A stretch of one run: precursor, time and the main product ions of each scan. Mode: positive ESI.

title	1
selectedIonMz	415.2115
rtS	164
mz, RelativeIntensity
118.9757, 999
326.9087, 385
295.1900, 182
132.9891, 111
341.1002, 69
397.3493, 69
276.8256, 61
173.0267, 58
279.1127, 57
357.0467, 46
126.9811, 43
396.7228, 41
$$$$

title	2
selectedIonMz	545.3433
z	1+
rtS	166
mz, RelativeIntensity
527.2788, 999
184.0006, 587
185.0723, 171
$$$$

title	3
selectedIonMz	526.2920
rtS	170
mz, RelativeIntensity
508.1564, 999
385.2057, 583
509.1694, 194
311.2755, 65
465.2876, 49
341.1794, 36
293.2679, 35
$$$$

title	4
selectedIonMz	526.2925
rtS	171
mz, RelativeIntensity
508.1530, 999
385.2129, 612
509.1483, 232
311.1850, 87
293.2028, 55
465.3040, 47
$$$$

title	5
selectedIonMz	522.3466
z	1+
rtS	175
mz, RelativeIntensity
504.2585, 999
183.9883, 501
185.0946, 253
186.0523, 171
502.2997, 43
$$$$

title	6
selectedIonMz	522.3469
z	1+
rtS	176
mz, RelativeIntensity
504.3367, 999
183.9890, 417
185.0867, 217
186.1102, 117
$$$$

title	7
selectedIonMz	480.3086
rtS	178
mz, RelativeIntensity
462.1656, 999
339.2238, 803
435.2301, 137
463.0520, 53
451.2278, 48
419.1262, 41
421.9902, 39
$$$$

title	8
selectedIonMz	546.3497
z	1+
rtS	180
mz, RelativeIntensity
528.3142, 999
183.9608, 396
529.2344, 257
184.9486, 184
186.0901, 90
485.1875, 33
$$$$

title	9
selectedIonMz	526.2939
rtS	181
mz, RelativeIntensity
508.0974, 999
385.1998, 435
509.1978, 293
465.3155, 73
341.2882, 32
$$$$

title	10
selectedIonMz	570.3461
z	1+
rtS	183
mz, RelativeIntensity
552.3091, 999
184.0041, 364
553.2374, 186
185.0068, 119
509.2925, 88
186.0819, 71
$$$$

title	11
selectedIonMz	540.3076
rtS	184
mz, RelativeIntensity
522.2045, 999
385.1894, 742
495.2400, 434
523.2708, 108
327.2503, 104
481.3197, 60
301.0018, 37
$$$$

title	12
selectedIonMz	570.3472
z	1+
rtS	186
mz, RelativeIntensity
552.3056, 999
183.9653, 359
553.3405, 121
185.0327, 109
186.1276, 57
509.2068, 52
550.3761, 32
551.6657, 31
$$$$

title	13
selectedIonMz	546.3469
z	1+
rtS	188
mz, RelativeIntensity
528.3036, 999
183.9957, 425
529.3221, 378
184.9889, 123
186.0747, 102
526.4094, 45
485.3473, 36
$$$$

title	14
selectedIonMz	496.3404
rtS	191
mz, RelativeIntensity
478.2971, 999
183.9812, 753
451.1989, 219
$$$$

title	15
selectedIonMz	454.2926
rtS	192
mz, RelativeIntensity
436.0921, 999
313.2233, 605
396.0174, 164
408.3048, 92
436.9014, 47
409.3208, 36
$$$$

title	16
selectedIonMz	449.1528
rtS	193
mz, RelativeIntensity
236.0257, 999
431.2542, 164
391.1083, 104
369.3074, 94
403.0012, 62
433.0912, 61
360.9522, 44
430.3757, 39
$$$$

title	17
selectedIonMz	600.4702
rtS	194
mz, RelativeIntensity
583.0943, 999
542.3864, 983
415.1733, 882
583.5989, 176
541.8118, 77
327.3275, 36
568.9182, 32
$$$$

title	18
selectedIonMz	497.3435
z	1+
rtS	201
mz, RelativeIntensity
479.2768, 999
183.9798, 386
185.0135, 112
$$$$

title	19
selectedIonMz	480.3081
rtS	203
mz, RelativeIntensity
462.1516, 999
339.2513, 770
435.2446, 122
419.1367, 52
$$$$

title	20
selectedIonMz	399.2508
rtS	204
mz, RelativeIntensity
299.0675, 999
296.2964, 240
198.9811, 228
341.0905, 32
$$$$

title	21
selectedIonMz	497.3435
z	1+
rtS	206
mz, RelativeIntensity
479.3059, 999
183.9800, 377
184.9779, 103
$$$$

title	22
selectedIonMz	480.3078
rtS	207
mz, RelativeIntensity
462.1624, 999
339.2524, 698
435.2876, 112
419.1978, 35
$$$$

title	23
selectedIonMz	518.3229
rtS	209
mz, RelativeIntensity
459.2177, 999
500.2891, 956
184.0050, 373
$$$$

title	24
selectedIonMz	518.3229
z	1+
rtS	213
mz, RelativeIntensity
459.2089, 999
500.2701, 594
184.0912, 175
$$$$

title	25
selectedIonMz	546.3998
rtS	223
mz, RelativeIntensity
528.3242, 999
529.2181, 709
183.9727, 481
485.2833, 43
186.1122, 36
185.0290, 31
$$$$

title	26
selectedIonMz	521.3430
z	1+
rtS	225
mz, RelativeIntensity
503.2785, 999
184.0007, 413
184.9852, 118
$$$$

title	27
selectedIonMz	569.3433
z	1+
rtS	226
mz, RelativeIntensity
551.3054, 999
183.9751, 458
184.9876, 106
550.4047, 40
$$$$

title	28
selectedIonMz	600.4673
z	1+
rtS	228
mz, RelativeIntensity
415.1419, 999
583.1628, 649
542.3920, 177
327.1758, 37
$$$$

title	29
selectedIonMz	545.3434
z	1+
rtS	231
mz, RelativeIntensity
527.3041, 999
183.9921, 488
184.9566, 132
486.2097, 48
$$$$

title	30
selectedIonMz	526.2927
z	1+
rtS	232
mz, RelativeIntensity
508.1716, 999
509.1949, 655
385.1738, 546
465.2209, 465
483.2489, 52
311.2300, 49
480.3258, 38
481.2264, 36
293.3402, 30
$$$$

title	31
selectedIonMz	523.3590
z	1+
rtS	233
mz, RelativeIntensity
505.3047, 999
183.9843, 463
184.9825, 146
$$$$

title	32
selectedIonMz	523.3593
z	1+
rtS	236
mz, RelativeIntensity
505.3242, 999
183.9951, 465
184.9885, 121
$$$$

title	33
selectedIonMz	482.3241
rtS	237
mz, RelativeIntensity
464.2004, 999
341.2929, 515
465.1921, 226
184.0856, 83
$$$$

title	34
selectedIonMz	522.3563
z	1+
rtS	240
mz, RelativeIntensity
504.3024, 999
183.9896, 543
503.3078, 231
$$$$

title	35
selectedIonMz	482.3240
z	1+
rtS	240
mz, RelativeIntensity
464.2074, 999
341.2473, 574
465.1892, 166
183.9569, 66
$$$$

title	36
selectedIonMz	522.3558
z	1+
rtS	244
mz, RelativeIntensity
504.3054, 999
183.9998, 422
503.2963, 102
$$$$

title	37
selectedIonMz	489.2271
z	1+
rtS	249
mz, RelativeIntensity
383.0912, 999
293.0548, 881
369.0789, 713
119.0505, 565
229.0758, 480
401.0209, 419
209.1932, 349
265.0867, 283
247.1337, 222
207.1340, 197
470.9604, 146
203.1518, 102
263.0597, 99
472.2549, 96
$$$$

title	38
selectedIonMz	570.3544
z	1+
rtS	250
mz, RelativeIntensity
552.2926, 999
553.2407, 509
184.0052, 304
371.2397, 49
$$$$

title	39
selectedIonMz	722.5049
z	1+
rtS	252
mz, RelativeIntensity
705.0670, 999
705.6254, 202
550.4859, 117
299.2607, 51
335.2077, 47
291.3114, 43
599.3887, 39
397.1885, 36
309.0923, 35
617.4993, 35
$$$$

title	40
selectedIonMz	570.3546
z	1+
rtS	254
mz, RelativeIntensity
552.3070, 999
553.2126, 687
184.0039, 346
371.2982, 91
385.0759, 43
339.3029, 35
$$$$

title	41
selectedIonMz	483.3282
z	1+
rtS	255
mz, RelativeIntensity
465.1592, 999
342.2725, 639
466.2241, 251
341.3134, 84
425.3379, 62
$$$$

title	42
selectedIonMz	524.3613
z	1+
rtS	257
mz, RelativeIntensity
506.2927, 999
183.9641, 225
479.2344, 122
185.0615, 74
186.1052, 73
504.3774, 31
$$$$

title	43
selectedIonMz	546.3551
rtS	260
mz, RelativeIntensity
528.2632, 999
183.9603, 361
529.2490, 135
$$$$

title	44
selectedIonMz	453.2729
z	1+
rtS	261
mz, RelativeIntensity
436.1029, 999
396.0877, 516
313.3188, 478
395.0773, 65
338.1720, 51
$$$$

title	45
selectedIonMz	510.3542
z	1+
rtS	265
mz, RelativeIntensity
492.2795, 999
183.9754, 277
465.1862, 145
283.1808, 35
$$$$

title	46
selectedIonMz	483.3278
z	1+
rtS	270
mz, RelativeIntensity
465.1454, 999
342.2222, 479
466.2299, 157
341.3253, 78
425.2833, 54
$$$$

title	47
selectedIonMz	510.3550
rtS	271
mz, RelativeIntensity
492.3107, 999
183.9740, 358
465.1919, 164
$$$$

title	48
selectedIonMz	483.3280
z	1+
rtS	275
mz, RelativeIntensity
465.1588, 999
342.3327, 483
466.3132, 166
425.2433, 60
341.3181, 47
$$$$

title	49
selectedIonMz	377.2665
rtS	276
mz, RelativeIntensity
195.0166, 999
132.9618, 288
359.3198, 165
177.1052, 121
151.0801, 66
271.1480, 39
317.1824, 33
$$$$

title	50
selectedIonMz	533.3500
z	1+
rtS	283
mz, RelativeIntensity
515.3091, 999
465.1444, 859
320.1507, 825
319.1879, 635
516.3047, 427
475.1335, 360
501.1939, 329
237.2429, 310
417.0934, 279
474.3124, 264
487.1115, 243
473.2804, 177
523.6705, 167
524.3290, 158
$$$$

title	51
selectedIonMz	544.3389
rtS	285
mz, RelativeIntensity
485.2815, 999
526.3555, 323
183.9537, 153
$$$$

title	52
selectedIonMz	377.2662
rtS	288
mz, RelativeIntensity
195.0295, 999
359.2483, 243
317.1881, 158
133.0834, 155
319.1631, 111
89.0849, 68
177.1408, 64
362.3194, 60
315.0600, 51
308.9695, 46
331.1859, 43
333.1017, 41
335.3742, 37
$$$$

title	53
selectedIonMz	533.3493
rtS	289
mz, RelativeIntensity
515.4581, 999
465.1472, 778
319.1800, 768
320.0218, 619
516.2933, 601
475.0115, 531
133.1733, 245
375.1884, 227
309.2375, 227
497.3642, 201
474.2932, 190
237.2676, 189
399.4614, 157
426.7709, 154
$$$$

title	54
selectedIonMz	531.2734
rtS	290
mz, RelativeIntensity
411.0772, 999
235.1224, 779
307.0260, 659
397.1360, 435
133.0677, 429
243.0437, 313
237.2712, 205
473.2937, 204
513.1898, 130
261.1491, 123
199.0783, 104
279.0642, 80
463.0851, 77
220.0909, 75
$$$$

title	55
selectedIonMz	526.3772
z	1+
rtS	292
mz, RelativeIntensity
508.3244, 999
509.3004, 411
465.3036, 204
183.9603, 139
185.0599, 44
506.3138, 41
186.0621, 37
341.2247, 30
$$$$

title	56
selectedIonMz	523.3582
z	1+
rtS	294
mz, RelativeIntensity
505.2931, 999
183.9786, 230
455.1326, 143
327.2625, 72
185.1073, 57
504.3167, 41
133.0939, 38
$$$$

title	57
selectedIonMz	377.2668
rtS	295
mz, RelativeIntensity
195.0717, 999
359.3111, 293
319.3141, 206
133.1073, 178
177.2158, 176
362.2737, 147
308.8512, 72
88.9710, 69
197.1331, 64
332.2617, 62
330.7185, 52
331.2795, 49
359.9591, 47
345.0420, 35
$$$$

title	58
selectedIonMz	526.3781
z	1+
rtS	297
mz, RelativeIntensity
508.2948, 999
465.1985, 299
509.2155, 251
183.9682, 184
185.0919, 62
186.0914, 42
506.4135, 40
$$$$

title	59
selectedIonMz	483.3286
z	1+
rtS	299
mz, RelativeIntensity
465.2425, 999
342.3335, 871
425.2337, 289
466.3564, 223
341.2848, 84
437.3266, 77
401.2455, 70
366.9053, 55
203.0891, 47
415.0929, 33
$$$$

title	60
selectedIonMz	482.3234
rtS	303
mz, RelativeIntensity
464.1556, 999
341.2409, 884
465.2513, 260
421.1584, 31
202.1316, 30
$$$$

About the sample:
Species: Mus musculus
Mass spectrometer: LTQ-FT Thermo Scientific
Study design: Lipid droplets were isolated from hepatocytes of mice that were fed normal chow, fasted, or fed a high-fat diet. Lipidomic profiles of triacylglycerols and phospholipids were compared to see how nutritional stress changes the lipid droplet lipidome.
Genotype: wild type
Material: hepatocyte lipid droplets
Treatment: fasted, normal chow diet
Method: TG positive mode LC-MS, LTQ ion trap
Title: MetaboLights MTBLS26 - GNPS Lipidomic analysis of lipid droplets from murine hepatocytes reveals distinct signatures for nutritional stress.
